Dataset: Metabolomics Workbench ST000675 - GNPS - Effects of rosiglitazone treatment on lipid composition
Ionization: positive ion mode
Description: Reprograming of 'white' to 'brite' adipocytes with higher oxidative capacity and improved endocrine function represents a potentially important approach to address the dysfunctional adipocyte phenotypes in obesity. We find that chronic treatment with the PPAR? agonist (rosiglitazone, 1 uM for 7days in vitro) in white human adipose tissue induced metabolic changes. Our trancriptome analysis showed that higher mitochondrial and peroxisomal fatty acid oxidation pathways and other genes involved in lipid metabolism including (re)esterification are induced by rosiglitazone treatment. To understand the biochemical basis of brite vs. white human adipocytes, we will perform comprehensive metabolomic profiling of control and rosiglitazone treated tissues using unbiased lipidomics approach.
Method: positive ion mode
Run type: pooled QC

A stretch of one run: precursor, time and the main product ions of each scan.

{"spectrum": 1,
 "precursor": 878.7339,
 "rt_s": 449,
 "ms2": [[825.695, 1000], [843.700, 165], [569.454, 69], [589.480, 45], [549.482, 30], [587.469, 28], [861.714, 28], [573.489, 28], [563.459, 28], [547.466, 24]]}

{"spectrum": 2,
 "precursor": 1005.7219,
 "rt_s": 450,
 "ms2": [[1005.727, 1000], [615.497, 394], [309.279, 111], [413.266, 111], [970.734, 35], [227.201, 34], [997.220, 21], [578.513, 14], [709.560, 12], [526.387, 12]]}

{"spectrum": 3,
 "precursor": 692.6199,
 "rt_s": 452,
 "ms2": [[692.617, 1000], [632.464, 379], [100.114, 343], [577.521, 313], [319.195, 196], [320.200, 134], [375.223, 71], [675.444, 59], [376.232, 53], [632.496, 38]]}

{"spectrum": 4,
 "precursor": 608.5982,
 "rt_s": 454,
 "ms2": [[496.270, 1000], [552.335, 851], [440.210, 385], [495.265, 274], [591.496, 222], [573.487, 218], [335.255, 149], [337.275, 144], [384.150, 143], [313.279, 142]]}

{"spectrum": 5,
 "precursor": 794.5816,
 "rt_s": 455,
 "ms2": [[794.590, 1000], [132.139, 370], [759.607, 344], [495.366, 295], [603.531, 287], [521.381, 243], [577.519, 170], [549.410, 139], [759.638, 111], [477.358, 109]]}

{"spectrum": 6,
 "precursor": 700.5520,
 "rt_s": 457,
 "ms2": [[700.552, 1000], [683.527, 134], [439.374, 108], [407.319, 105], [523.471, 100], [405.305, 84], [337.277, 80], [595.485, 79], [403.280, 76], [411.342, 62]]}

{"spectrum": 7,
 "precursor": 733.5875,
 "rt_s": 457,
 "ms2": [[733.581, 1000], [592.576, 283], [340.292, 140], [341.295, 113], [339.291, 79], [394.299, 75], [342.298, 60], [715.586, 60], [395.301, 58], [673.460, 58]]}

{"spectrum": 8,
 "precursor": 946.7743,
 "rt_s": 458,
 "ms2": [[946.764, 1000], [911.735, 213], [604.605, 194], [928.714, 153], [893.723, 140], [629.479, 88], [877.728, 82], [617.516, 73], [615.498, 60], [599.503, 59]]}

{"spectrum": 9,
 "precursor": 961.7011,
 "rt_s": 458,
 "ms2": [[961.703, 1000], [309.283, 75], [943.748, 58], [926.723, 58], [908.713, 57], [953.194, 51], [227.199, 43], [601.522, 41], [602.518, 35], [910.705, 32]]}

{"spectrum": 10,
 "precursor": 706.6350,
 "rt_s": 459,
 "ms2": [[706.632, 1000], [88.114, 608], [88.080, 61], [449.331, 42], [184.078, 29], [334.170, 24], [689.572, 23], [646.415, 17], [565.549, 16], [689.543, 12]]}

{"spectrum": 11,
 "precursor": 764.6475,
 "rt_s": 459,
 "ms2": [[579.535, 1000], [575.492, 77], [467.367, 52], [577.517, 48], [729.609, 48], [492.377, 44], [465.350, 35], [508.399, 33], [747.607, 32], [601.520, 23]]}

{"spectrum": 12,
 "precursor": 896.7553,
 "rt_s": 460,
 "ms2": [[896.747, 1000], [827.713, 295], [843.707, 123], [587.468, 86], [547.476, 78], [491.373, 75], [467.375, 74], [605.476, 71], [575.509, 61], [571.473, 57]]}

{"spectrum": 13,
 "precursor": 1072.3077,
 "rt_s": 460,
 "ms2": [[1072.304, 1000], [371.103, 161], [355.070, 160], [429.091, 114], [445.120, 107], [1037.263, 70], [503.118, 70], [281.053, 53], [341.020, 48], [1037.298, 37]]}

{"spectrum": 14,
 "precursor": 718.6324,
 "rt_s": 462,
 "ms2": [[718.628, 1000], [603.536, 313], [100.113, 236], [658.483, 168], [327.288, 105], [319.197, 91], [320.198, 58], [577.541, 52], [59.064, 45], [657.467, 37]]}

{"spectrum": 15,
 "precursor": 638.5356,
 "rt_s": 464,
 "ms2": [[603.527, 1000], [621.537, 143], [339.284, 133], [340.294, 116], [338.278, 114], [341.296, 100], [337.274, 66], [621.310, 63], [379.287, 41], [602.524, 40]]}

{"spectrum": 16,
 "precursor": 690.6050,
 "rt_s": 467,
 "ms2": [[690.602, 1000], [575.511, 189], [575.479, 113], [549.499, 67], [391.225, 16], [608.450, 10], [59.067, 9]]}

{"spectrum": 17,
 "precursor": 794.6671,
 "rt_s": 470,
 "ms2": [[521.381, 1000], [551.504, 348], [497.349, 228], [759.622, 167], [601.516, 151], [777.638, 145], [577.515, 137], [389.308, 126], [549.419, 124], [579.518, 118]]}

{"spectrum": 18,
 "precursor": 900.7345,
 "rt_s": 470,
 "ms2": [[883.702, 1000], [589.482, 360], [627.463, 239], [865.693, 136], [277.217, 73], [882.692, 73], [601.513, 63], [611.456, 53], [587.469, 42], [585.452, 39]]}

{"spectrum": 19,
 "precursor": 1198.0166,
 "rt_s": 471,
 "ms2": [[629.515, 1000], [628.547, 348], [627.531, 290], [1198.010, 247], [591.498, 93], [626.543, 89], [629.563, 58], [354.280, 53], [550.496, 34], [355.281, 31]]}

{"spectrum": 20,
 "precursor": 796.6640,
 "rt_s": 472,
 "ms2": [[796.662, 1000], [523.399, 358], [761.631, 293], [497.384, 212], [577.520, 117], [575.506, 104], [495.369, 79], [605.552, 71], [313.275, 63], [339.289, 54]]}

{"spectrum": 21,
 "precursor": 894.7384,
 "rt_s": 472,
 "ms2": [[894.731, 1000], [603.458, 160], [549.486, 157], [859.705, 132], [563.468, 93], [841.693, 92], [587.469, 68], [591.496, 57], [547.471, 50], [825.686, 45]]}

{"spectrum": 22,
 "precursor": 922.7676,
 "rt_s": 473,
 "ms2": [[922.763, 1000], [887.724, 178], [869.718, 171], [853.729, 169], [631.486, 123], [575.500, 106], [591.496, 103], [871.732, 89], [630.482, 71], [592.505, 71]]}

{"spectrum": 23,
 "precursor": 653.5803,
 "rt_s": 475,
 "ms2": [[382.304, 1000], [381.300, 685], [548.476, 614], [576.508, 235], [354.274, 180], [353.269, 157], [520.446, 113], [547.474, 86], [436.351, 84], [59.063, 73]]}

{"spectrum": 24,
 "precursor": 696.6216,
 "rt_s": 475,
 "ms2": [[577.516, 1000], [581.541, 610], [423.313, 353], [696.627, 240], [397.294, 168], [549.486, 150], [579.531, 74], [102.093, 72], [102.126, 48], [339.295, 38]]}

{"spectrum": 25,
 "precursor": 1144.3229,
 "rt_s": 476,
 "ms2": [[1144.328, 1000], [309.281, 108], [283.264, 74], [1135.838, 27], [1135.794, 14], [329.158, 8], [617.499, 7], [333.277, 5]]}

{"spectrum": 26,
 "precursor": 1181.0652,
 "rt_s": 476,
 "ms2": [[612.560, 1000], [577.520, 772], [551.504, 638], [313.277, 297], [339.292, 280], [586.545, 259], [595.529, 195], [1181.079, 128], [1181.051, 89], [569.516, 61]]}

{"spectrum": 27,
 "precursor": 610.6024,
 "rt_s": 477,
 "ms2": [[575.505, 1000], [313.274, 514], [337.274, 437], [311.258, 161], [339.289, 161], [263.240, 53], [355.086, 50], [593.509, 40], [577.520, 39], [83.088, 27]]}

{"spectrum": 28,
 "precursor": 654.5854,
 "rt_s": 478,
 "ms2": [[549.479, 1000], [380.289, 675], [577.510, 647], [356.288, 640], [381.294, 640], [357.293, 461], [355.284, 432], [409.322, 427], [408.319, 406], [382.304, 372]]}

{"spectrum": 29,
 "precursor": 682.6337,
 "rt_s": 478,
 "ms2": [[682.630, 1000], [88.114, 874], [665.465, 434], [600.506, 123], [88.079, 110], [609.392, 106], [649.459, 96], [646.616, 83], [552.320, 83], [440.203, 74]]}

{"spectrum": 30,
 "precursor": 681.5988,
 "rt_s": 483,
 "ms2": [[664.452, 1000], [576.504, 599], [383.310, 416], [382.300, 412], [381.299, 376], [608.391, 342], [408.318, 328], [384.311, 299], [604.532, 295], [409.321, 280]]}

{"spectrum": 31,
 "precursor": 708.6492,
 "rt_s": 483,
 "ms2": [[88.113, 1000], [708.647, 834], [690.522, 124], [663.444, 110], [88.080, 91], [648.499, 82], [626.520, 64], [648.456, 60], [664.552, 44], [607.383, 42]]}

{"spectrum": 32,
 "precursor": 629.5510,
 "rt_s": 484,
 "ms2": [[629.551, 1000], [262.255, 166], [263.261, 116], [611.533, 64], [594.553, 59], [611.605, 52], [264.268, 50], [313.252, 46], [281.269, 37], [387.287, 31]]}

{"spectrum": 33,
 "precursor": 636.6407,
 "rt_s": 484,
 "ms2": [[636.642, 1000], [601.522, 443], [337.276, 250], [59.064, 201], [339.293, 194], [619.535, 164], [618.620, 38], [578.569, 35], [634.605, 23], [265.250, 18]]}

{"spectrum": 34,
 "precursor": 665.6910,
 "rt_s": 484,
 "ms2": [[630.556, 1000], [648.565, 288], [368.327, 195], [339.292, 191], [366.310, 190], [340.294, 188], [367.323, 161], [365.307, 161], [338.278, 148], [337.275, 115]]}

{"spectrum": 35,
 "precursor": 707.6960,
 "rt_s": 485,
 "ms2": [[707.703, 1000], [625.532, 316], [88.114, 187], [602.592, 148], [577.506, 116], [690.572, 95], [690.591, 95], [59.061, 69], [321.210, 65], [620.600, 60]]}

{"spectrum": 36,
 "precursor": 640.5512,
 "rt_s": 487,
 "ms2": [[605.544, 1000], [640.560, 777], [535.473, 241], [381.302, 187], [341.300, 163], [367.285, 139], [339.287, 108], [369.303, 99], [340.295, 99], [342.309, 80]]}

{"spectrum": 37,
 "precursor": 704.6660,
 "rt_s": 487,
 "ms2": [[704.668, 1000], [407.320, 456], [599.498, 284], [517.428, 225], [489.407, 218], [687.564, 167], [409.329, 141], [543.438, 90], [309.283, 88], [515.398, 88]]}

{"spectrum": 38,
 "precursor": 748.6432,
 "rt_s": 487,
 "ms2": [[748.640, 1000], [88.114, 250], [519.443, 57], [601.513, 43], [491.401, 34], [633.571, 30], [309.283, 30], [517.442, 25], [492.372, 24], [731.493, 24]]}

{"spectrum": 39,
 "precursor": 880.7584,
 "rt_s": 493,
 "ms2": [[880.749, 1000], [589.483, 642], [845.724, 298], [549.487, 279], [551.502, 162], [591.502, 123], [617.517, 106], [563.471, 94], [827.713, 81], [863.729, 76]]}

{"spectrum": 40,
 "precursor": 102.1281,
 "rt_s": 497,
 "ms2": [[102.130, 1000], [60.049, 700], [60.085, 150], [58.068, 109], [74.099, 74], [72.084, 14], [84.085, 11], [53.009, 9], [61.067, 7]]}

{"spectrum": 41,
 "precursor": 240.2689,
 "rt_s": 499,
 "ms2": [[240.270, 1000], [127.087, 229], [85.042, 191], [223.116, 85], [195.123, 79], [164.076, 68], [149.024, 67], [149.033, 65], [222.161, 63], [177.052, 56]]}

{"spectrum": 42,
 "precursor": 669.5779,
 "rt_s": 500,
 "ms2": [[669.576, 1000], [659.532, 122], [59.061, 61], [59.066, 61], [279.116, 27]]}

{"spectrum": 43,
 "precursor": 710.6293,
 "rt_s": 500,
 "ms2": [[710.631, 1000], [74.099, 261], [437.324, 16], [692.674, 12], [549.492, 11], [88.114, 9], [453.330, 8], [675.654, 7], [100.113, 7], [523.469, 6]]}

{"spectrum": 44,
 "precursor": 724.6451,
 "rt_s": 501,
 "ms2": [[724.645, 1000], [88.114, 557], [577.519, 121], [521.460, 42], [451.345, 26], [425.328, 13], [605.549, 13], [493.425, 12], [549.487, 11], [88.076, 11]]}

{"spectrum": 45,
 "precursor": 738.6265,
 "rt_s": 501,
 "ms2": [[738.636, 1000], [549.488, 636], [102.129, 188], [465.358, 145], [577.519, 79], [467.374, 59], [605.547, 49], [439.346, 26], [155.105, 26], [678.505, 25]]}

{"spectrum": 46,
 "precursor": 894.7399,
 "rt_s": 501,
 "ms2": [[894.742, 1000], [549.490, 179], [843.708, 106], [587.468, 103], [621.476, 57], [859.706, 56], [603.467, 48], [551.503, 46], [719.579, 40], [877.704, 38]]}

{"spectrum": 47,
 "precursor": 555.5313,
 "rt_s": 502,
 "ms2": [[537.525, 1000], [313.277, 603], [555.525, 404], [285.243, 227], [285.229, 60], [71.092, 39], [57.042, 22], [497.395, 16]]}

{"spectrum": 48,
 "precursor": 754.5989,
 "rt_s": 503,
 "ms2": [[549.491, 1000], [563.508, 859], [551.502, 390], [409.331, 314], [313.271, 282], [481.393, 238], [577.528, 199], [311.256, 160], [537.450, 146], [523.473, 139]]}

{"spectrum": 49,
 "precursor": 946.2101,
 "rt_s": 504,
 "ms2": [[946.209, 1000], [309.275, 414], [910.727, 287], [601.523, 196], [283.265, 164], [628.470, 152], [604.529, 149], [613.467, 113], [602.528, 112], [937.704, 105]]}

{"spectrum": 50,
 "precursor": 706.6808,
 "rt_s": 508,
 "ms2": [[409.331, 1000], [573.489, 706], [435.347, 634], [519.441, 496], [489.395, 492], [601.521, 220], [407.315, 214], [689.568, 183], [517.427, 170], [491.408, 162]]}

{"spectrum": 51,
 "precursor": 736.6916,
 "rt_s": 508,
 "ms2": [[74.098, 1000], [88.113, 265], [631.626, 170], [701.570, 83], [431.285, 78], [719.581, 56], [649.628, 53], [479.342, 52], [676.484, 52], [701.598, 48]]}

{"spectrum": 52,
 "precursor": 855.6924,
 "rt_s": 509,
 "ms2": [[767.582, 1000], [837.663, 865], [564.472, 412], [838.665, 268], [686.553, 262], [820.699, 173], [524.477, 170], [563.467, 166], [602.453, 159], [715.559, 140]]}

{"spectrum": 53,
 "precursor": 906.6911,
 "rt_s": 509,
 "ms2": [[871.729, 1000], [615.498, 617], [575.503, 538], [591.497, 283], [589.482, 228], [577.514, 217], [889.744, 212], [853.730, 195], [617.512, 179], [633.501, 118]]}

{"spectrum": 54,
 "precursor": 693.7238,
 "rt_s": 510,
 "ms2": [[693.724, 1000], [88.115, 473], [630.618, 196], [606.618, 156], [658.586, 78], [648.633, 64], [262.252, 54], [588.608, 31], [676.610, 27], [266.288, 26]]}

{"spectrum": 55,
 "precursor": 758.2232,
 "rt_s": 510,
 "ms2": [[758.224, 1000], [281.052, 200], [503.108, 150], [429.089, 114], [341.018, 93], [415.039, 68], [355.071, 61], [221.084, 41], [147.067, 24], [326.966, 23]]}

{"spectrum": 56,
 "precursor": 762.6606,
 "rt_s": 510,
 "ms2": [[762.660, 1000], [577.518, 106], [74.099, 94], [100.114, 88], [184.075, 60], [283.047, 36], [431.086, 26], [417.038, 24], [505.096, 20], [282.050, 19]]}

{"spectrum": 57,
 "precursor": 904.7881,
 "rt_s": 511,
 "ms2": [[869.722, 1000], [575.505, 506], [613.483, 483], [887.732, 332], [631.493, 274], [587.467, 248], [851.707, 237], [589.481, 232], [591.497, 186], [615.497, 157]]}

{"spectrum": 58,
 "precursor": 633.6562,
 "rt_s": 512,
 "ms2": [[615.630, 1000], [266.286, 444], [267.289, 355], [284.295, 79], [285.299, 53], [367.379, 32], [366.375, 21], [350.351, 17]]}

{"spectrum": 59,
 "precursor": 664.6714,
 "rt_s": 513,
 "ms2": [[664.671, 1000], [646.645, 255], [59.064, 138], [279.288, 59], [629.541, 56], [278.284, 52], [606.611, 40], [647.567, 35], [628.636, 33], [608.389, 28]]}

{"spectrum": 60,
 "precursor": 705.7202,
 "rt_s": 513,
 "ms2": [[705.724, 1000], [606.614, 850], [632.640, 261], [266.283, 229], [588.614, 182], [601.526, 146], [74.100, 135], [632.613, 116], [409.327, 95], [482.435, 85]]}

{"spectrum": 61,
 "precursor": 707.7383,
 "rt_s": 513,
 "ms2": [[602.525, 1000], [408.321, 643], [410.337, 580], [407.318, 441], [409.334, 437], [690.578, 183], [574.492, 128], [601.521, 122], [434.335, 67], [412.352, 45]]}

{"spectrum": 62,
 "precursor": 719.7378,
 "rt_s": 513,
 "ms2": [[719.739, 1000], [88.114, 385], [632.637, 143], [614.626, 34], [604.546, 29], [266.282, 21], [701.657, 15], [659.533, 11], [659.475, 9], [474.363, 8]]}

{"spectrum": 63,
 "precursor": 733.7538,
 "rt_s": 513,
 "ms2": [[436.352, 1000], [600.508, 862], [435.349, 628], [716.593, 474], [546.464, 244], [490.399, 202], [438.368, 135], [599.504, 129], [518.429, 122], [437.362, 109]]}

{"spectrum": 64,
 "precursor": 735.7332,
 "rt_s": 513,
 "ms2": [[735.728, 1000], [88.114, 261], [630.621, 158], [648.630, 105], [437.352, 62], [602.514, 52], [438.356, 44], [436.348, 35], [601.526, 28], [262.261, 21]]}

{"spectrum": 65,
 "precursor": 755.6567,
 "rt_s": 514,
 "ms2": [[737.646, 1000], [755.657, 593], [578.525, 92], [719.637, 88], [709.654, 87], [705.624, 81], [673.548, 45], [482.392, 43], [481.393, 38], [580.542, 38]]}

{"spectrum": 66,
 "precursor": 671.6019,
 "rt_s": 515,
 "ms2": [[671.607, 1000], [566.508, 117], [565.512, 43], [654.354, 39], [397.335, 30], [412.342, 28], [385.322, 20], [371.087, 20], [564.512, 20], [411.356, 20]]}

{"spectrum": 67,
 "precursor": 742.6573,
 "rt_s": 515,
 "ms2": [[551.509, 1000], [521.456, 423], [742.650, 357], [313.275, 331], [519.442, 264], [525.392, 182], [575.502, 109], [451.386, 102], [445.324, 97], [469.338, 97]]}

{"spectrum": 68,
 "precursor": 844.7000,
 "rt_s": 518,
 "ms2": [[844.700, 1000], [827.678, 627], [545.420, 525], [603.534, 208], [571.435, 97], [575.506, 69], [659.594, 50], [573.482, 42], [547.428, 38], [549.477, 31]]}

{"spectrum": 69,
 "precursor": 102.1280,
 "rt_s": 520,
 "ms2": [[102.130, 1000], [60.048, 603], [58.069, 172], [60.085, 132], [74.101, 81], [72.085, 25], [84.085, 17], [61.070, 9], [57.073, 7]]}

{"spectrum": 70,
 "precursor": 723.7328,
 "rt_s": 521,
 "ms2": [[723.733, 1000], [706.505, 581], [59.064, 425], [88.114, 367], [618.617, 230], [663.458, 98], [264.273, 81], [580.353, 71], [608.560, 51], [425.354, 43]]}

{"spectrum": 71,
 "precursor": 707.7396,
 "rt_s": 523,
 "ms2": [[707.741, 1000], [88.114, 453], [620.637, 154], [408.319, 62], [434.343, 58], [602.521, 57], [410.335, 55], [407.320, 38], [522.462, 38], [602.621, 30]]}

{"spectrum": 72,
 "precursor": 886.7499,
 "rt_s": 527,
 "ms2": [[851.713, 1000], [886.741, 778], [573.489, 116], [595.472, 108], [599.505, 96], [575.502, 85], [571.472, 85], [589.483, 84], [869.716, 64], [597.484, 50]]}

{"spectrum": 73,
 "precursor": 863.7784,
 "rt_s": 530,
 "ms2": [[828.716, 1000], [574.491, 196], [572.476, 126], [548.475, 121], [573.488, 88], [576.507, 84], [546.460, 68], [547.472, 63], [600.507, 62], [810.705, 61]]}

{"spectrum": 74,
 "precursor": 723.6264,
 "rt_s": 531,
 "ms2": [[723.626, 1000], [59.064, 140], [706.498, 119], [632.636, 113], [264.265, 37], [650.647, 36], [74.100, 30], [575.494, 25], [435.347, 21], [409.330, 19]]}

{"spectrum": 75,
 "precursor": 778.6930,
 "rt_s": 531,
 "ms2": [[778.686, 1000], [88.114, 375], [575.503, 288], [547.473, 75], [521.456, 50], [549.486, 37], [743.620, 34], [761.632, 23], [519.439, 22], [467.407, 12]]}

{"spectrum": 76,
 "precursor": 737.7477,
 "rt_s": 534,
 "ms2": [[604.530, 1000], [438.363, 893], [737.753, 750], [437.355, 649], [439.372, 608], [440.375, 534], [520.447, 357], [88.114, 354], [603.525, 332], [519.434, 320]]}

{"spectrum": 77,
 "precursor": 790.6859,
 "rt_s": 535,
 "ms2": [[790.686, 1000], [605.552, 448], [74.098, 73], [437.369, 43], [491.377, 37], [576.494, 30], [590.474, 27], [100.112, 25], [601.515, 24], [575.510, 15]]}

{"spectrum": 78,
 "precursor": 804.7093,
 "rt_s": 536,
 "ms2": [[804.702, 1000], [88.114, 309], [601.519, 212], [573.489, 155], [547.473, 119], [575.506, 116], [493.423, 55], [545.460, 48], [519.440, 37], [521.463, 18]]}

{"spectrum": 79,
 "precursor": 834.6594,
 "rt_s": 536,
 "ms2": [[561.452, 1000], [817.692, 780], [589.485, 636], [563.467, 494], [535.437, 468], [549.489, 427], [547.473, 421], [575.505, 416], [577.520, 403], [537.452, 365]]}

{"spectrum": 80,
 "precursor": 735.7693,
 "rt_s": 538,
 "ms2": [[602.523, 1000], [438.367, 845], [548.476, 654], [437.363, 605], [436.352, 598], [462.367, 570], [435.348, 385], [490.398, 382], [718.607, 372], [550.490, 351]]}

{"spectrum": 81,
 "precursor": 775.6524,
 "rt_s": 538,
 "ms2": [[775.651, 1000], [59.065, 107], [715.451, 46], [715.467, 28], [547.464, 25], [149.096, 17], [493.381, 8], [478.401, 8]]}

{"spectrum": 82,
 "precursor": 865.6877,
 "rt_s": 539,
 "ms2": [[830.732, 1000], [574.492, 525], [576.507, 472], [550.492, 445], [865.694, 397], [549.485, 277], [548.475, 268], [573.488, 265], [575.505, 226], [602.523, 180]]}

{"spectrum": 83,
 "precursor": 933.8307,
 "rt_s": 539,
 "ms2": [[898.755, 1000], [604.534, 743], [634.508, 593], [603.534, 454], [633.505, 454], [616.498, 447], [882.757, 422], [916.773, 405], [880.742, 294], [615.496, 276]]}

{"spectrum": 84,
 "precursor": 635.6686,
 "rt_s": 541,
 "ms2": [[617.640, 1000], [266.285, 364], [267.287, 312], [369.393, 166], [368.389, 109], [285.300, 55], [284.295, 53]]}

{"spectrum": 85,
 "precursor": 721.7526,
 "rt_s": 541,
 "ms2": [[721.754, 1000], [88.113, 330], [686.617, 252], [606.550, 152], [634.646, 104], [424.381, 71], [580.543, 53], [704.642, 50], [616.639, 47], [424.356, 45]]}

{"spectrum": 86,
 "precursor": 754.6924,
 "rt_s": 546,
 "ms2": [[754.689, 1000], [88.114, 405], [523.472, 214], [551.503, 112], [495.436, 33], [481.387, 17], [737.612, 13], [577.535, 12], [719.606, 10], [577.515, 10]]}

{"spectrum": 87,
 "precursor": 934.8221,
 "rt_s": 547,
 "ms2": [[899.764, 1000], [617.509, 755], [883.766, 715], [605.546, 553], [615.497, 528], [603.529, 399], [616.499, 375], [577.516, 310], [881.758, 291], [916.789, 217]]}

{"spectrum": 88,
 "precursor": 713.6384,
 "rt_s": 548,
 "ms2": [[713.642, 1000], [580.531, 284], [439.370, 194], [579.527, 167], [438.367, 167], [440.373, 162], [413.354, 115], [412.351, 99], [414.358, 66], [437.363, 58]]}

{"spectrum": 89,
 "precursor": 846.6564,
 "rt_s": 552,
 "ms2": [[829.728, 1000], [573.487, 507], [551.503, 373], [590.486, 316], [589.484, 185], [102.130, 149], [811.724, 127], [549.491, 113], [550.485, 111], [261.221, 110]]}

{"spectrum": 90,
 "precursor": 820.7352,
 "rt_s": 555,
 "ms2": [[820.727, 1000], [102.129, 187], [549.489, 104], [803.739, 78], [563.467, 78], [547.473, 68], [577.533, 64], [564.480, 57], [803.680, 44], [509.470, 35]]}

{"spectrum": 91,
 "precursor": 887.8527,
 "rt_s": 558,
 "ms2": [[870.727, 1000], [614.485, 498], [576.506, 423], [575.502, 228], [613.482, 206], [590.485, 202], [852.715, 197], [887.847, 181], [757.593, 155], [588.472, 146]]}

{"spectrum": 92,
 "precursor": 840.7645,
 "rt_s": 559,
 "ms2": [[549.487, 1000], [551.503, 862], [567.490, 296], [566.487, 210], [523.471, 207], [823.734, 179], [805.729, 140], [577.521, 99], [521.452, 89], [525.480, 87]]}

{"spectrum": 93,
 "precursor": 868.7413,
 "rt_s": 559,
 "ms2": [[577.511, 1000], [579.525, 776], [578.521, 670], [576.507, 647], [551.494, 580], [550.492, 508], [833.747, 466], [553.509, 361], [552.506, 360], [851.759, 353]]}

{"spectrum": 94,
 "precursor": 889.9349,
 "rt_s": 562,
 "ms2": [[872.741, 1000], [616.502, 743], [590.487, 531], [578.523, 417], [615.499, 340], [589.483, 255], [577.520, 221], [592.502, 170], [576.508, 154], [277.217, 141]]}

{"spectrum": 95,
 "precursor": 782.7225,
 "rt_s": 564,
 "ms2": [[782.718, 1000], [523.473, 417], [88.114, 339], [551.503, 210], [765.652, 24], [495.440, 18], [509.421, 12], [780.242, 6], [264.279, 5], [537.463, 5]]}

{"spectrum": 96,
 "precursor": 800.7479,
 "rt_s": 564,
 "ms2": [[782.737, 1000], [800.748, 454], [264.268, 204], [502.499, 157], [527.406, 154], [501.391, 149], [577.515, 115], [479.408, 112], [549.493, 99], [718.597, 99]]}

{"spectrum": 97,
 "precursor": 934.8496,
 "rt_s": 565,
 "ms2": [[605.550, 1000], [899.771, 784], [883.774, 762], [615.498, 757], [617.514, 737], [601.518, 354], [599.504, 320], [916.793, 279], [603.535, 265], [881.759, 248]]}

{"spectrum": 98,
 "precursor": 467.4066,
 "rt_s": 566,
 "ms2": [[467.407, 1000], [57.073, 172], [95.086, 83], [155.141, 47], [71.092, 16]]}

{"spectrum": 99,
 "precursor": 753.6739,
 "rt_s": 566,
 "ms2": [[753.667, 1000], [521.458, 163], [465.400, 155], [493.422, 119], [577.518, 109], [480.402, 84], [59.065, 81], [495.440, 74], [549.486, 69], [467.407, 64]]}

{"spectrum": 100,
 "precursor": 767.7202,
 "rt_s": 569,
 "ms2": [[550.482, 1000], [549.480, 960], [469.416, 920], [468.410, 904], [522.453, 871], [521.448, 804], [578.514, 753], [493.418, 747], [494.424, 744], [467.401, 697]]}
